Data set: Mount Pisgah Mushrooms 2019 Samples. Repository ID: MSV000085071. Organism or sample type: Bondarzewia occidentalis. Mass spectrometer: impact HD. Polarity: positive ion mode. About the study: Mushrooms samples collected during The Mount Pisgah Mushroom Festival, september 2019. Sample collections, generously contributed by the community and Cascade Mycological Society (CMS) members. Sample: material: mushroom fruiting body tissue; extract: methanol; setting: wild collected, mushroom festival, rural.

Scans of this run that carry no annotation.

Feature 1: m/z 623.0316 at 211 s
623.0314 100
540.0031 80
369.2167 43
477.9844 31
558.0152 27
393.9631 17
475.9885 16
455.9827 15
413.9680 12
370.2206 9
415.9667 9
541.0055 8
331.9439 7
289.9309 6

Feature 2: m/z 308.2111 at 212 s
308.2109 100
290.1997 85
262.2027 13
291.2030 12
179.1112 12
245.0555 8
227.0427 8
136.0524 7
133.0780 6
119.0609 6
105.0432 6
122.0363 6
93.0417 5
95.0583 5

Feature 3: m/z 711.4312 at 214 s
367.2005 100
365.1851 44
368.2037 21
369.2151 14
366.1884 11
383.1665 3

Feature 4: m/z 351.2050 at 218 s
351.2049 100
349.1890 24
335.2084 14
333.1939 11
173.1107 3
119.0613 2
201.1088 2
207.0831 2
225.1105 2
157.0816 2
175.0948 2
145.0790 2
127.0076 1
195.0570 1

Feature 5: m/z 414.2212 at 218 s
244.0821 100
350.2016 75
412.2108 60
332.1909 53
414.2211 50
411.2079 42
198.0734 38
351.2053 27
396.2116 20
378.1954 19
187.1284 19
242.0656 18
333.1962 18
322.2054 17

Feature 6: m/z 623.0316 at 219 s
623.0317 100
540.0036 86
477.9841 27
558.0145 27
475.9893 17
393.9646 17
455.9815 17
337.1232 14
415.9672 11
541.0060 9
413.9715 9
331.9435 8
319.1111 8
321.1589 7

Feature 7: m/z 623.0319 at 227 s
623.0309 100
540.0042 78
477.9851 29
558.0140 22
475.9896 16
455.9821 15
393.9649 14
413.9695 10
415.9663 9
541.0049 8
331.9436 8
353.2205 5
289.9312 5
457.9777 5

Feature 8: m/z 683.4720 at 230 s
353.2211 100
354.2245 22
351.2049 15
352.2094 4

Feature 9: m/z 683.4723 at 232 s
353.2212 100
354.2243 21
351.2058 14
352.2087 3

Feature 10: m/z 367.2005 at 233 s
367.2000 100
349.1847 15
365.1799 15
229.0609 11
207.1001 11
221.1181 10
157.0792 9
353.2868 9
247.0697 9
235.1320 9
249.1527 8
281.0883 8
351.1768 7
243.0772 7

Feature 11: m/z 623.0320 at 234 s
623.0316 100
540.0035 86
477.9845 28
558.0156 25
475.9896 16
393.9632 15
455.9822 15
415.9658 11
413.9712 10
331.9439 10
541.0053 8
351.9510 5
351.2043 5
457.9779 5

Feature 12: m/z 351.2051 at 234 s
349.1891 100
351.2048 74

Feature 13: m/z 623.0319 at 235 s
623.0315 100
540.0038 84
477.9849 32
558.0148 29
475.9892 17
393.9632 17
455.9822 15
415.9678 12
413.9704 10
541.0074 9
331.9427 8
323.1748 6
351.9511 6
289.9311 5

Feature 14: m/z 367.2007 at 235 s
367.2005 100
365.1872 33
267.1056 23
365.2256 15
257.0919 13
229.0578 12
247.0705 12
239.0781 11
157.0813 10
349.1865 9
351.1805 9
179.0835 8
259.0732 8
281.0881 7

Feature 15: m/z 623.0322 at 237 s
623.0325 100
540.0043 83
477.9846 31
558.0153 23
475.9902 17
455.9834 16
393.9630 14
413.9695 12
415.9668 10
331.9432 8
541.0106 8
351.9506 6
289.9318 5
457.9782 4

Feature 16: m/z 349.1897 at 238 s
349.1893 100
306.2303 95
236.1480 60
347.2598 50
178.1400 44
288.2198 44
332.2476 24
307.2355 15
164.1241 14
333.1610 13
239.0808 12
95.0562 11
121.0765 9
257.0915 8

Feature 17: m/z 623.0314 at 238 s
623.0322 100
540.0040 86
477.9855 32
558.0153 27
475.9884 17
393.9627 16
455.9830 15
415.9657 11
541.0069 10
413.9709 10
351.9523 8
331.9438 7
457.9806 6
269.9236 5

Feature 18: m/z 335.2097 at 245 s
333.1938 100
335.2082 74
315.1808 24
316.1808 15
317.1977 14
157.0816 12
232.1920 10
144.0570 9
127.0094 8
298.1732 8
91.0272 8
253.1085 7
164.0494 7
193.1487 7

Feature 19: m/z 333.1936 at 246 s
256.1559 100
333.1944 84
245.0569 20
105.0432 17
95.0572 16
159.1003 16
316.1784 14
331.1770 14
173.1132 13
317.1985 13
121.0800 11
302.1619 11
109.0764 11
228.1577 11

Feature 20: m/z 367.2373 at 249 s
367.2371 100
365.2203 66
351.1754 5
229.0560 4
365.1481 3
241.0608 3
347.2304 2
285.0909 2
247.0662 2
133.0816 2
273.0842 2

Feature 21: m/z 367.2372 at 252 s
365.2216 100
367.2359 86
245.0557 18
233.0576 10
227.0430 9
215.0428 7
351.1717 6
197.0336 6
263.0708 5
365.1732 5
157.0819 4
349.1374 4
95.0595 4

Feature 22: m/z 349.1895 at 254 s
349.1884 100
211.0774 8
333.1641 8
347.1709 8
331.1734 6
245.0560 5
335.2099 5
313.1656 4
225.0638 4
133.0776 4
175.0941 3
149.0368 3
127.0082 3
143.0640 3

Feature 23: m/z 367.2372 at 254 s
367.2369 100
365.2210 18
365.1829 3
281.0851 2
351.1780 2
349.2189 1
229.0600 1
195.0847 1
249.1315 1
247.0671 1
227.0442 1
179.0890 1
353.1862 1
337.2281 1

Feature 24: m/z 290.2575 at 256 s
242.2334 100
290.2577 41
88.0477 17
217.1279 14
243.2364 13
201.1106 7
248.1478 7
118.0614 7
151.0908 6
242.1376 5
105.0422 5
173.1132 5
272.2440 4
79.0273 4

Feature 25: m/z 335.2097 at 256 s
335.2092 100
303.1465 20
304.1499 4
333.1929 3
305.1535 2
107.0590 1
317.1990 1
275.1478 1
151.0129 1
171.1004 1
159.0952 1
195.1216 1
121.0747 1
271.1216 1

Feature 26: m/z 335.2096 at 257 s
303.1450 100
335.2069 66
304.1478 12
151.0148 8
271.1167 7
333.1944 4
231.1216 4
305.1508 3

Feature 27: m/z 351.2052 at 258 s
351.2049 100
211.0765 12
349.1873 9
245.0549 7
227.0459 4
209.0304 2
335.2063 2
81.0412 2
263.0645 1
333.1933 1
185.0297 1
93.0422 1
239.0694 1
70.0340 1

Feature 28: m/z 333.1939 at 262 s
333.1936 100
303.1444 8
95.0580 3
317.1945 2
227.0417 2
279.2210 2
81.0401 2
331.1515 2
275.1887 2
133.0782 1
109.0749 1
201.1093 1
135.0932 1
107.0585 1

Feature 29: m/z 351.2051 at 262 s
349.1595 100
351.2039 53
331.1505 32
251.0801 9
133.0778 8
231.0387 8
275.1875 8
255.0784 7
213.0266 7
161.0746 7
333.1708 7
119.0609 6
229.0946 6
167.0179 6

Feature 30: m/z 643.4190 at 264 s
333.1943 100
335.2095 32
334.1977 23
337.2259 14
336.2127 5

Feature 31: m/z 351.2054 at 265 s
351.2051 100
211.0773 16
227.0430 9
245.0547 9
349.1880 4
209.0312 3
246.0577 3
263.0683 3
228.0460 2
212.0806 1
239.0726 1
210.0349 1
191.0197 1
231.0362 1

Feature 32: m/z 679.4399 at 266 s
351.2061 100
352.2090 30
348.1966 10
348.6986 4
211.0777 4
353.2119 3

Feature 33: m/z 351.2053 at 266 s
351.2051 100
245.0547 17
211.0772 17
227.0433 14
209.0315 6
246.0589 5
263.0662 5
228.0464 5
191.0191 3
264.0709 2
210.0345 2
231.0389 2
239.0743 2
81.0403 2

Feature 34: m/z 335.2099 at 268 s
335.2094 100
333.1930 17
225.0933 13
215.1258 2
227.0416 2
105.0425 2
173.1115 1
145.0775 1
145.0418 1
91.0261 1
187.1256 1
223.1124 1
259.1122 1
207.0790 1

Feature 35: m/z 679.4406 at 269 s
351.2044 100
335.2101 68
367.2368 55
369.1865 36
352.2077 20
333.1934 18
368.2411 17
349.1877 16
336.2136 16
353.2176 13
365.2220 13
539.2829 11
370.1902 11
337.2256 10

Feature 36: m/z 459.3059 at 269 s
245.0545 100
215.1292 76
225.1133 73
241.1068 73
95.0576 71
457.2835 68
121.0774 61
135.0941 58
132.0781 54
231.1220 52
145.0794 51
173.0768 51
421.2659 51
227.0455 43

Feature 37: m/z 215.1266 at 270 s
145.0423 100
131.0614 35
145.0786 19
157.0798 16
215.1251 15
116.0364 14
91.0263 14
115.0286 14
143.0625 14
129.0462 13
105.0433 11
131.0256 11
159.0595 10
117.0447 8

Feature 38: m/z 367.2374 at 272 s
367.2362 100
365.2224 69
211.0778 6
245.0543 5
351.1805 4
195.0459 4
281.0905 3
337.2230 3
253.1282 3
130.9794 3
211.0441 3
97.0743 3
243.0702 3
167.0211 3

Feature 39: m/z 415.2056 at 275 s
227.0436 100
245.0573 84
119.0602 82
263.0678 41
209.0317 27
246.0598 18
272.1863 17
107.0587 17
201.1117 15
135.0560 13
335.2094 12
133.0806 11
233.0615 11
127.0097 11

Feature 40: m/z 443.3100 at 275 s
315.2211 100
132.0787 36
86.0678 30
316.2252 26
95.0578 13
443.3123 10
397.2984 9
83.0566 8
133.0795 8
81.0408 7
425.3004 7
245.0571 7
173.0748 7
197.1150 7

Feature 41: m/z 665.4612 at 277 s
353.2213 100
335.2096 35
369.1867 26
354.2247 23
351.1767 22
357.1921 13
336.2128 8
229.0593 6
247.0712 5
370.1897 5
352.1803 5
211.0478 4
211.0777 4

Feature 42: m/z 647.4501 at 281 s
335.2100 100
336.2137 22
333.1938 19
331.1786 6
332.1822 6
337.2226 5
334.1971 4

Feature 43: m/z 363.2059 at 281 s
363.2054 100
331.1774 29
313.1673 11
197.0590 3
298.2054 3
314.1685 2
332.1796 2
231.0820 2
361.1931 2
139.0887 2
227.0407 2
361.2261 2
197.1151 2
184.0701 2

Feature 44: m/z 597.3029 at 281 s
337.2643 100
338.2677 27
154.9888 14
263.2245 6
95.0584 6
261.0227 5
98.9575 5
109.0751 4
335.2109 4
335.0648 4
245.2121 4
172.9998 4
121.0771 3
123.0922 3

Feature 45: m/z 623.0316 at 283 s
623.0323 100
540.0045 87
477.9848 36
558.0149 28
393.9645 20
455.9837 18
475.9903 17
413.9702 11
415.9639 11
541.0065 8
277.2033 7
313.1159 7
331.9440 7
351.9529 7

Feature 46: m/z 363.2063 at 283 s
363.2063 100
331.1781 18
313.1663 10
195.0857 5
332.1787 5
333.1966 4
131.0624 3
268.1578 3
335.1903 3
162.0765 3
121.0729 3
317.1974 3
161.1134 3
147.0989 3

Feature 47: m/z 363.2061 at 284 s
363.2050 100
331.1790 21
313.1673 12
268.1540 4
332.1858 2
225.0915 2
147.0577 2
261.0859 2
81.0404 2
314.1651 2
333.1872 2
121.0772 2
298.2035 2
245.0534 2

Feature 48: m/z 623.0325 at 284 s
623.0314 100
540.0034 80
477.9839 29
558.0144 23
393.9643 18
475.9895 14
455.9833 13
415.9666 11
541.0078 9
413.9712 8
331.9449 8
313.1151 7
351.9508 6
289.9307 4

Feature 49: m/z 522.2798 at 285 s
337.2638 100
338.2667 24
154.9892 16
350.2589 14
173.0008 14
263.2229 11
88.0108 11
98.9572 11
106.0239 9
95.0582 6
109.0750 5
245.2116 4
121.0772 4
81.0409 4

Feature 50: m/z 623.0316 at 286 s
623.0312 100
540.0046 83
477.9846 31
558.0169 27
393.9637 19
475.9899 19
455.9814 14
415.9661 13
413.9716 13
331.9437 9
541.0061 6
289.9314 6
351.9536 6
313.1151 5

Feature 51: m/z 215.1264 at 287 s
131.0618 100
145.0427 62
187.1294 58
145.0789 50
157.0797 45
215.1272 39
159.0593 38
143.0635 36
91.0264 36
131.0249 29
129.0461 28
115.0292 25
159.0946 24
105.0433 23

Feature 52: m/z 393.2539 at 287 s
393.2530 100
337.1966 13
349.1597 8
157.0794 6
373.2237 6
184.0582 5
341.1998 5
391.2385 4
249.1490 4
145.0777 4
309.1635 3
86.0664 3
131.0608 3
227.1250 3

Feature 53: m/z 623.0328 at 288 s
623.0312 100
540.0038 85
477.9850 29
558.0158 28
475.9903 18
393.9627 18
455.9817 14
415.9654 12
413.9696 9
541.0028 9
331.9438 8
393.2523 7
289.9321 7
351.9507 6

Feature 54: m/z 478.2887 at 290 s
337.2641 100
338.2683 25
306.2686 19
81.0402 6
95.0583 4
307.2716 4
121.0779 4
154.9897 3
98.9576 3

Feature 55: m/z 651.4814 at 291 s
337.2255 100
338.2288 42
335.2099 24
333.1947 14
339.2384 13
334.1972 13
649.3939 6
336.2123 4

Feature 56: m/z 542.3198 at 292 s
483.2446 100
104.0802 24
146.9603 23
484.2478 22
542.3226 13
337.2636 12
184.0552 10
86.0682 6
485.2536 4
176.9713 4
338.2668 3
540.3613 3

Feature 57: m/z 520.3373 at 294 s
184.0543 100
104.0804 17
520.3369 15
502.3249 6
124.9735 5
337.2619 4
86.0681 4
339.2820 4
185.0585 3
258.0978 3

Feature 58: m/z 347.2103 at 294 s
347.2110 100
345.1885 10
109.0739 9
95.0607 8
105.0468 8
229.0574 6
83.0568 5
122.0773 5
133.0807 5

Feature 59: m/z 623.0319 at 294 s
623.0322 100
540.0044 86
477.9854 32
558.0153 28
475.9892 18
455.9827 16
393.9644 16
413.9696 11
541.0065 10
415.9671 9
331.9450 6
351.9518 6
289.9314 6
457.9787 5

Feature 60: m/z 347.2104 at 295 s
347.2105 100
161.0744 8
229.0594 5
211.0435 5
331.1429 4
185.0316 4
307.1452 3
199.0477 3
169.0346 3
345.1910 3
195.1037 3
231.0803 3
149.1117 3
95.0523 3

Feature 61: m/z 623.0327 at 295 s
623.0318 100
540.0036 77
477.9857 31
558.0149 27
475.9915 17
393.9642 15
455.9845 14
415.9662 11
541.0076 10
413.9692 10
331.9456 9
621.3033 7
351.9501 6
289.9320 6

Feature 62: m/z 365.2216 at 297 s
365.2214 100
225.0929 19
226.0970 3
147.0943 2
107.0598 1
195.0449 1
239.1111 1
363.2380 1
281.0888 1
318.1754 1
231.0823 1
161.1111 1
95.0570 1
335.1792 1

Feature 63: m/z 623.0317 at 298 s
623.0314 100
540.0040 88
477.9854 32
558.0140 24
475.9901 18
415.9684 15
393.9637 15
455.9824 14
413.9696 10
541.0070 9
331.9441 8
478.9805 5
351.9522 5
353.9466 5

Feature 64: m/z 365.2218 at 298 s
365.2214 100
225.0920 20
281.0852 7
343.1640 6
318.1754 4
226.0980 4
181.1015 3
95.0576 3
145.0766 3
307.1523 3
173.0769 3
161.1120 3
123.0962 3
132.0634 3

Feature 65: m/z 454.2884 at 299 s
313.2632 100
314.2677 23
335.1802 14
105.0436 11
282.2650 11
95.0583 10
413.2119 10
353.1974 7
315.2212 6
135.0594 6
381.1851 6
317.1693 6
97.0745 6
154.9918 6

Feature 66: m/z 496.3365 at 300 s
184.0545 100
104.0806 23
496.3349 14
185.0573 7
124.9759 5
86.0680 5
478.3240 4
313.2625 4

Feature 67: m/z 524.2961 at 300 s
339.2802 100
340.2831 24
154.9897 18
352.2743 12
173.0007 11
98.9563 10
265.2383 8
88.0107 7
481.2841 5
247.2228 4
83.0556 4
121.0784 4
135.0944 3
353.2845 3

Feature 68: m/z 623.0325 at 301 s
623.0316 100
540.0037 87
477.9858 29
558.0145 26
393.9641 17
455.9831 16
475.9916 16
415.9661 12
413.9705 12
541.0074 10
457.9800 7
331.9453 7
559.0145 4
478.9862 4

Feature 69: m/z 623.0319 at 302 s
623.0314 100
540.0035 80
477.9844 32
558.0149 29
393.9636 19
475.9905 14
455.9822 14
413.9720 10
415.9645 9
541.0095 9
331.9433 8
457.9758 5
289.9307 4
351.9512 4

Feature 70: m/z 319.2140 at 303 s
319.2134 100
317.1670 57
301.1984 33
110.9502 15
179.1253 14
97.9393 9
211.0463 9
137.0051 8
164.9852 8
131.0624 7
185.1151 7
161.0348 7
249.0759 7
135.0568 7

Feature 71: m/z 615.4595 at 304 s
319.2139 100
320.2174 21
301.2025 13
302.2064 3

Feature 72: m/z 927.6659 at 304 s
353.1912 100
335.1799 98
317.1684 28
613.4131 23
341.1966 23
595.4014 23
354.1951 21
336.1849 20
631.4253 18
596.4083 12
371.2052 12
632.4280 8
614.4156 8
318.1706 7

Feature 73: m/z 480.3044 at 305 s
339.2794 100
340.2819 33
308.2832 18
461.1959 7
95.0602 6
441.2940 5
309.2838 5
154.9893 5
121.0757 4
93.0413 4
265.2355 4
135.0928 4
97.0764 4
477.2515 3

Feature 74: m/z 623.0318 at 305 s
623.0306 100
540.0037 83
477.9847 29
558.0148 29
393.9628 19
475.9909 17
455.9811 15
413.9685 10
415.9663 9
331.9459 8
351.9541 8
541.0069 8
457.9795 5
478.9830 4

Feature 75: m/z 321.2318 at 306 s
179.1236 100
123.0561 48
321.2316 26
265.1665 24
180.1271 13
109.0395 10
135.0575 8
137.0737 5
119.0617 4
95.0583 4
124.0585 3
303.2201 3
149.0747 3

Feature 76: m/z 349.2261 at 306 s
349.2247 100
117.0446 8
121.0773 8
107.0608 7
173.1109 7
347.2162 6
299.2970 6
123.0950 5
223.0737 5
119.0624 5
209.0964 5
69.0377 4
193.0333 4

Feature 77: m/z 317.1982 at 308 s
317.1980 100
315.1801 30
179.1236 10
121.0765 6
133.0780 6
123.0563 5
81.0408 5
82.0451 4
111.0907 4
91.0249 4
247.1554 3
213.0577 3
277.0938 3
95.0572 3

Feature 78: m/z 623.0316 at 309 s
623.0323 100
540.0042 87
477.9863 33
558.0154 28
393.9635 19
475.9894 18
455.9822 17
415.9672 11
541.0049 9
413.9688 9
351.1752 8
351.9522 8
331.9429 8
369.1878 8

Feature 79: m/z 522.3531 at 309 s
184.0547 100
104.0807 20
481.2863 13
522.3504 10
317.1993 9
86.0675 7
339.2803 7
505.3384 7
124.9738 6
349.2262 5
465.2932 5
147.0957 5
520.3371 5
479.2677 5

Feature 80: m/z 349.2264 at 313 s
349.2256 100
317.1954 4
107.0608 1
235.1144 1
245.0529 1
173.0254 1
193.0643 1
347.1411 1
136.0985 1
144.0585 1
280.2237 1
206.1745 1

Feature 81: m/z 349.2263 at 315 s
349.2256 100
347.2043 3
119.0598 3
131.0654 2
245.0649 2
347.2466 2

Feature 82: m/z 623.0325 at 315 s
623.0316 100
540.0032 84
477.9858 35
558.0145 29
475.9904 24
393.9641 17
415.9672 16
455.9828 15
369.1864 13
413.9707 12
351.1758 11
541.0026 10
317.1972 10
331.9441 8

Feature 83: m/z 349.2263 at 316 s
349.2264 100
209.1020 3
167.0486 3
347.2386 3
319.2119 3
283.0861 3
109.0740 3
347.2051 3
196.1072 2
337.2122 2
235.1154 2

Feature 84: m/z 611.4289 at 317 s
317.1992 100
318.2025 18
349.2253 8
609.3568 7
319.2050 6
313.1168 6
469.3482 5
321.2320 4
365.2185 4
319.1078 3
351.2003 3

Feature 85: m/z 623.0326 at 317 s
623.0316 100
540.0040 80
477.9876 34
558.0164 26
455.9840 16
475.9916 15
393.9639 14
413.9694 11
415.9662 11
541.0054 9
331.9444 8
321.2288 8
351.9529 6
289.9308 5

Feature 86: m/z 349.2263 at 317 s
349.2244 100
135.0565 11
319.2122 8
165.0719 7
209.1361 7
143.0631 6
277.1659 5
235.1529 5
133.0770 5
155.0605 5
181.1414 5
233.0470 4

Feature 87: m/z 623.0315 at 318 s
623.0319 100
540.0042 85
477.9837 38
558.0152 26
475.9891 20
393.9634 16
455.9827 16
413.9702 11
415.9663 10
541.0067 9
331.9451 8
289.9318 7
351.9499 7
353.9462 5

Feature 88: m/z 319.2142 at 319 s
319.2141 100
317.1993 21
177.1060 14
135.0577 14
159.0942 6
131.0605 5
172.0416 5
173.1144 4
197.0472 4

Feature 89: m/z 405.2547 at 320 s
341.1994 100
389.2728 31
342.2011 24
403.2739 23
405.2488 20
373.2277 18
340.2603 17
157.0802 12
197.1138 11
237.1096 10
149.1117 9
95.0582 8
143.0629 8
195.0983 8

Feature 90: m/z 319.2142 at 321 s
319.2132 100
317.1999 16
179.1223 7
206.1059 6
123.0558 6
133.0768 4
185.1142 3
222.1322 3
215.1276 3
195.0958 3
207.0367 3
173.1164 3
317.1593 3
241.0584 3

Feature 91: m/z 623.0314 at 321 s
623.0319 100
540.0046 82
477.9852 32
558.0139 27
475.9898 17
393.9643 16
455.9842 14
413.9717 11
483.3649 10
415.9678 9
541.0063 9
331.9438 7
289.9329 7
351.9497 5
